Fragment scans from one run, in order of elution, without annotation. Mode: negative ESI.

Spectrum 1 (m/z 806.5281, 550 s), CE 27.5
strong (>30%): 255.234 256.237 279.233 280.236 281.240 282.242
medium (5-30%): 91.978 257.239 283.244 284.246 303.232 327.234 329.247 746.548

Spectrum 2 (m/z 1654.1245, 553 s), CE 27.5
strong (>30%): 207.399 218.381 279.233 281.249 305.934 425.490 523.329 545.598 643.600 1114.082
medium (5-30%): 154.805 162.381 179.057

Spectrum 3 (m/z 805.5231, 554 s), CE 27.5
strong (>30%): 279.233 280.237 281.240
medium (5-30%): 255.233 256.237 257.240 282.242 327.234 328.238 745.551
weak (<5%): 91.973 168.045 258.243 283.244

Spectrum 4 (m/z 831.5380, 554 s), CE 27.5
strong (>30%): 279.233 280.236 281.241 282.252
medium (5-30%): 91.971 91.978 283.256 284.255 327.233 771.567
weak (<5%): 168.044 280.205 328.237 509.334

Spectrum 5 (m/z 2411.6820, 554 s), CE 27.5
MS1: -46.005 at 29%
strong (>30%): 252.470 279.233 348.122 416.696 597.364 632.024 718.824 902.981 1265.544 1820.945

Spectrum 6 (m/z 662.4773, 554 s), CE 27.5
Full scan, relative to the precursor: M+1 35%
strong (>30%): 199.171 283.264
medium (5-30%): 63.955 91.117 91.972 91.978 261.745 389.802 390.805 428.386
weak (<5%): 51.998

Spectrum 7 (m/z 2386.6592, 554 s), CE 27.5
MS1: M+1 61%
strong (>30%): 195.408 210.709 267.489 279.233 613.226 638.920 840.488 1132.387 1133.801 1551.526 2064.075

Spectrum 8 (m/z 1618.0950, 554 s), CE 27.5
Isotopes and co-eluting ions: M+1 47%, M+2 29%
strong (>30%): 241.013 283.265 539.250 708.788 859.535 860.546
medium (5-30%): 132.193 133.903 139.846 141.602 207.054 261.212

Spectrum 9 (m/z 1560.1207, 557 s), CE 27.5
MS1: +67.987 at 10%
strong (>30%): 255.233 279.233 742.541
medium (5-30%): 480.310
weak (<5%): 281.248

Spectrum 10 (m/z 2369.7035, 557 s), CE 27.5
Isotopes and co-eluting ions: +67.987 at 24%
strong (>30%): 279.233
medium (5-30%): 255.233 280.236 281.249 742.538 768.558 769.561
weak (<5%): 279.202 282.249 506.326 743.532 1158.113 1369.954 1585.866

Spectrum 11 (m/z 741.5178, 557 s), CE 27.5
strong (>30%): 91.976 241.218 255.233 256.237 257.239 288.293 289.296 303.232 304.236 305.240 306.242
medium (5-30%): 140.013 152.997 242.221

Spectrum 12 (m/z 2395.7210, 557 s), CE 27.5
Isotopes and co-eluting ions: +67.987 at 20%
strong (>30%): 279.233 281.249 768.555
medium (5-30%): 280.236 506.327 646.474 769.559 1199.418 1404.961 2148.330
weak (<5%): 168.045 468.650

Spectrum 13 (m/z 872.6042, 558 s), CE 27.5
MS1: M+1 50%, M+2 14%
strong (>30%): 89.025 91.977
medium (5-30%): 91.971 112.987 131.153 158.908 161.029 239.241 279.234 281.248 600.349
weak (<5%): 168.046

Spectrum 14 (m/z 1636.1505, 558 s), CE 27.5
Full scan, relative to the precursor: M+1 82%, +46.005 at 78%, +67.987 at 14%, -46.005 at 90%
strong (>30%): 279.234 281.248 303.233 768.560
medium (5-30%): 361.500 361.554 550.502 598.697 599.708 690.393 767.887 792.572 884.228 994.627

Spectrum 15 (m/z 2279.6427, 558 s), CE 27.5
strong (>30%): 255.233 303.233 738.509
medium (5-30%): 345.538 370.177 1040.422 1378.263 1879.998

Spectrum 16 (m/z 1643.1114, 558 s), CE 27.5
strong (>30%): 132.894 181.660 241.013 305.245 489.477 667.888 850.592 960.441 991.156 1073.387 1149.939 1489.032

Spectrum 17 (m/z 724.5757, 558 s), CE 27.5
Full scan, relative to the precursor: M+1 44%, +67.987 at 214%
strong (>30%): 55.989 59.014 75.917 89.909 91.976 101.026 119.037 138.090 201.258 267.725 393.914 459.798

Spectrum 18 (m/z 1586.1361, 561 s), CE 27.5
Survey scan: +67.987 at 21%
strong (>30%): 279.233
medium (5-30%): 255.233 281.249 742.539 768.556
weak (<5%): 480.310 506.324

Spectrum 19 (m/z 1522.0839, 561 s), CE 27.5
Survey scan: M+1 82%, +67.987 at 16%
strong (>30%): 303.233
medium (5-30%): 255.233 259.243 281.249 452.280 738.505
weak (<5%): 109.249 181.174 220.495 368.937 377.886 440.829 522.560 1090.291

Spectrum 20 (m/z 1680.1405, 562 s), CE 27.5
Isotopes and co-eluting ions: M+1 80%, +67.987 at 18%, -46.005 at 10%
strong (>30%): 189.218 200.313 207.272 217.869 279.234 294.488 324.066 357.674 378.387 442.737 711.009 1111.578

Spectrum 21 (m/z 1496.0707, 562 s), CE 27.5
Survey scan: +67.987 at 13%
strong (>30%): 255.233 303.233 304.236
medium (5-30%): 299.733 306.907 324.822 349.335 452.270 480.536 1092.755 1166.161

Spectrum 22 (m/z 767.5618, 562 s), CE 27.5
strong (>30%): 288.293
medium (5-30%): 91.975 241.218 255.233 281.248 282.253 283.255 303.233 304.236 305.240 767.557
weak (<5%): 287.287 306.245 390.379

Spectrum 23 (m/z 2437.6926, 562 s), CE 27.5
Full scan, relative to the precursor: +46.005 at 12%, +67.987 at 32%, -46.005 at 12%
strong (>30%): 176.211 204.918 220.986 279.233 329.486 366.859 566.091 742.550 2156.077

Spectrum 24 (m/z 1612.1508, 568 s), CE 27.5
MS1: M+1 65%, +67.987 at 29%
strong (>30%): 279.234
medium (5-30%): 255.233 279.203 280.234 281.249 305.249 329.249 330.254 598.893 743.549 745.996 768.559 794.558 1290.046

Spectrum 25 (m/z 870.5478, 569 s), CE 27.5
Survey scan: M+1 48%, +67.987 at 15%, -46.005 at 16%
strong (>30%): 112.987
medium (5-30%): 61.988 91.972 91.978 132.172 136.999 279.236 318.137 825.496
weak (<5%): 225.761 358.368 455.124

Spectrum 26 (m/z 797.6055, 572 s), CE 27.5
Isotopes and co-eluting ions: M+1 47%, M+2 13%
strong (>30%): 241.218 288.293
medium (5-30%): 737.581
weak (<5%): 91.973 168.044 466.293

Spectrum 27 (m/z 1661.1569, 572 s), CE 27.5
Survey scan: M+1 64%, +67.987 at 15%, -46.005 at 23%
strong (>30%): 255.233 329.249
medium (5-30%): 168.044 231.213 256.237 285.259 286.260 329.212 330.254 480.307 792.562 793.560
weak (<5%): 221.652 624.288

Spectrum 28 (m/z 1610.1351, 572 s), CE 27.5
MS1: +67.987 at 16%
strong (>30%): 255.233 279.233 329.249 742.540 792.559
medium (5-30%): 285.258 305.248 444.210 480.310 654.204 683.861 1071.869 1451.175 1456.423

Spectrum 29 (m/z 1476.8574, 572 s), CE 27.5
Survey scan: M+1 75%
strong (>30%): 158.047 306.083 1169.758 1476.850
medium (5-30%): 262.095 311.347 586.973 642.579

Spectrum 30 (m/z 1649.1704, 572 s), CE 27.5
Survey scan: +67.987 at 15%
strong (>30%): 140.647 198.702 204.377 255.233 1119.136 1310.727

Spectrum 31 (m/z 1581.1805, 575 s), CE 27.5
strong (>30%): 241.218 255.233 288.293 305.249 737.585 768.559
medium (5-30%): 279.233 281.251 287.290 466.293 480.312 1516.516
weak (<5%): 168.044 771.716

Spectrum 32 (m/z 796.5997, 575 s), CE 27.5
strong (>30%): 241.218 287.287
medium (5-30%): 736.580
weak (<5%): 91.978 168.044 224.069 306.251 466.294

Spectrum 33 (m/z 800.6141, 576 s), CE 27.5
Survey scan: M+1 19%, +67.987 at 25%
strong (>30%): 242.221 288.293 289.296 290.299
medium (5-30%): 91.973 91.979 170.046 237.088 241.219 243.225 291.303 518.818 569.133 740.593

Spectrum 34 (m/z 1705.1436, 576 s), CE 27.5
strong (>30%): 119.665 125.419 136.855 158.453 179.039 226.980 228.487 575.435 837.857 873.852 1116.287 1659.859

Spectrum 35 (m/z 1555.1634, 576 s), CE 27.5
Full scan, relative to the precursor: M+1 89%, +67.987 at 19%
strong (>30%): 279.233 288.293 1057.794
medium (5-30%): 128.095 174.922 199.268 224.913 255.233 303.555 321.864 526.651 737.586 751.555 856.639

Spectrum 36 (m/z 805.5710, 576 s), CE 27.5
strong (>30%): 91.976 279.233 280.237 281.241
medium (5-30%): 72.056 75.955 255.234 483.314 587.954

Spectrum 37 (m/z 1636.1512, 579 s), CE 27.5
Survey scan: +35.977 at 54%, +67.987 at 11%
strong (>30%): 255.233 305.249 329.249 768.556
medium (5-30%): 279.233 281.249 285.259 480.311 792.557
weak (<5%): 168.044 301.218 462.302 861.820 1481.109

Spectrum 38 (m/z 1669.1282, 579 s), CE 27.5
strong (>30%): 241.013 283.265 303.233 885.552 886.554
medium (5-30%): 152.997 223.002 284.268 297.039 304.237 419.257 581.311 582.312
weak (<5%): 420.262

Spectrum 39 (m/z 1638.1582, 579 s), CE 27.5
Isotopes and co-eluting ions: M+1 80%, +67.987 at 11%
strong (>30%): 255.234 305.249 885.551
medium (5-30%): 241.012 281.248 283.264 303.233 306.250 329.249 330.253 419.258 581.311 768.558 794.571

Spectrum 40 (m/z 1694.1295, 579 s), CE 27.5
strong (>30%): 241.013 283.264 303.233 885.551 886.555
medium (5-30%): 152.997 223.003 284.269 297.040 304.238 419.257 420.262 581.309
weak (<5%): 259.244

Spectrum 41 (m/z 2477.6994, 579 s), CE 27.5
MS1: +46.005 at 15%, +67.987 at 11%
strong (>30%): 283.265 885.548 886.555
medium (5-30%): 223.002 241.013 297.037 303.233 419.258 581.309 582.315 829.612 836.819 1217.029 1740.214

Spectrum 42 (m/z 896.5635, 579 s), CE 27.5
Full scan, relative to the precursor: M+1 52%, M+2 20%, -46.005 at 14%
strong (>30%): 112.987
medium (5-30%): 89.025 91.973 91.979
weak (<5%): 86.099 89.016 98.902 255.234 458.029 463.413 877.172

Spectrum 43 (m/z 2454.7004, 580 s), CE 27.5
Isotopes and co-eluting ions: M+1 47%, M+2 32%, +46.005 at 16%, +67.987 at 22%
strong (>30%): 283.264 885.551 886.558
medium (5-30%): 223.003 241.014 297.040 303.234 304.238 371.597 419.258 529.546 581.315 887.561 2348.445

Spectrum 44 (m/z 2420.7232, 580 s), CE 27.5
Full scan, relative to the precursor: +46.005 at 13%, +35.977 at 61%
strong (>30%): 255.234 305.248 768.559 885.554
medium (5-30%): 227.760 233.548 241.013 283.266 303.233 329.249 476.748 581.314 2383.713

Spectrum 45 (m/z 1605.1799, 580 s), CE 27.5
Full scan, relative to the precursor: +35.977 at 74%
strong (>30%): 255.233 288.292 329.250 737.585
medium (5-30%): 241.217 252.536 254.015 324.349 363.774 629.889 698.865 792.557 889.045 893.818

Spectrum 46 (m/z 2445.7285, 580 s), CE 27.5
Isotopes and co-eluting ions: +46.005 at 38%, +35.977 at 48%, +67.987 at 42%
strong (>30%): 305.250 329.247 768.560 885.550
medium (5-30%): 241.013 255.232 283.264 303.231 467.696 747.877 1106.703 1501.917 1902.531 2347.459

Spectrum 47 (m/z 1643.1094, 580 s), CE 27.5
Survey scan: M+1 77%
strong (>30%): 885.553
medium (5-30%): 133.369 241.012 283.267 303.234 315.678 374.857 417.535 419.258 451.557 499.372 596.856 599.317 640.086

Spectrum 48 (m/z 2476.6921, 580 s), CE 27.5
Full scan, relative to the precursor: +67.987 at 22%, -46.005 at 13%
strong (>30%): 885.550
medium (5-30%): 176.489 241.013 283.264 309.260 467.534 469.238 710.007 789.216 870.410 986.197 1518.847

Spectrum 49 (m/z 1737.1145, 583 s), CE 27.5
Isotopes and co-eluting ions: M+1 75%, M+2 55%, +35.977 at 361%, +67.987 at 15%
strong (>30%): 885.549
medium (5-30%): 124.817 172.008 173.735 181.143 241.013 283.265 303.233 317.295 419.257 543.612 581.313 678.602 1131.063

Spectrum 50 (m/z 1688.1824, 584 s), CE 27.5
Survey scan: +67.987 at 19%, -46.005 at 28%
strong (>30%): 281.250 305.250 329.250 506.327
medium (5-30%): 168.172 194.209 237.879 285.260 320.656 330.252 442.753 486.965 724.622 996.008

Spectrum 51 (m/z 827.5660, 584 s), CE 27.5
strong (>30%): 91.974 255.233 303.234 304.237
medium (5-30%): 83.103 160.025 256.237 279.233 288.751 305.249 555.079 767.557

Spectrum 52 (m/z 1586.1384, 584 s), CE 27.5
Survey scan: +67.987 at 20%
strong (>30%): 255.233 279.232 305.249 1289.071
medium (5-30%): 187.927 221.148 223.681 226.642 330.076 346.615 374.866 379.739 448.278 644.954

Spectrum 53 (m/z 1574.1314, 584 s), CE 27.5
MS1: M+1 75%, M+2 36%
strong (>30%): 162.054 220.018 255.233 267.233 279.233 281.248 305.249 632.355 768.558 1248.172 1529.977
medium (5-30%): 108.941 133.574 234.357

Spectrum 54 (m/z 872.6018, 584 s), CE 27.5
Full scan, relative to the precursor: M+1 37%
strong (>30%): 89.025 91.973
medium (5-30%): 61.989 90.941 91.979 305.250 335.100

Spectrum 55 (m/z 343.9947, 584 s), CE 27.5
strong (>30%): 91.974 219.872 256.016 262.732 271.976 300.005 343.996
medium (5-30%): 56.068 87.913 139.129 266.004 309.959 330.044

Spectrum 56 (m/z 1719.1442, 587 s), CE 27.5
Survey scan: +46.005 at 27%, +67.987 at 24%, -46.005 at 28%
strong (>30%): 283.265 885.549 886.555
medium (5-30%): 148.748 169.175 223.845 241.012 303.232 452.181 487.689 488.296 631.259 796.017 1299.918

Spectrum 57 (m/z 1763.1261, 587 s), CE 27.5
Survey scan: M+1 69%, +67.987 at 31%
strong (>30%): 241.013 885.549 1402.281
medium (5-30%): 209.088 303.233 325.617 365.506 410.839 428.082 484.134 1126.680 1512.458 1740.584

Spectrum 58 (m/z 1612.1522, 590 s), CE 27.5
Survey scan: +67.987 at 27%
strong (>30%): 305.249 768.558
medium (5-30%): 255.233 279.233 281.249 480.309
weak (<5%): 168.044 252.697 265.688 359.613 417.158 452.782 538.928 875.742

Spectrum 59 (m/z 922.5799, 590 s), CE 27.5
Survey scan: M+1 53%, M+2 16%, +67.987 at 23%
strong (>30%): 91.975 112.987
medium (5-30%): 89.025
weak (<5%): 147.998 180.185 471.475

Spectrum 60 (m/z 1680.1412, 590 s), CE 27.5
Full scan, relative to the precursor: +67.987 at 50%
strong (>30%): 125.270 147.351 182.409 212.401 221.788 233.165 305.248 790.958 956.111 1172.152

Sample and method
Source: Mus musculus
Acquired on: Thermo Q Exactive Orbitrap
Sample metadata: treatment: dimethyl fumarate; material: blood plasma; medium: linoleic acid-enriched diet; diet: LA; sample source: Plasma
Study: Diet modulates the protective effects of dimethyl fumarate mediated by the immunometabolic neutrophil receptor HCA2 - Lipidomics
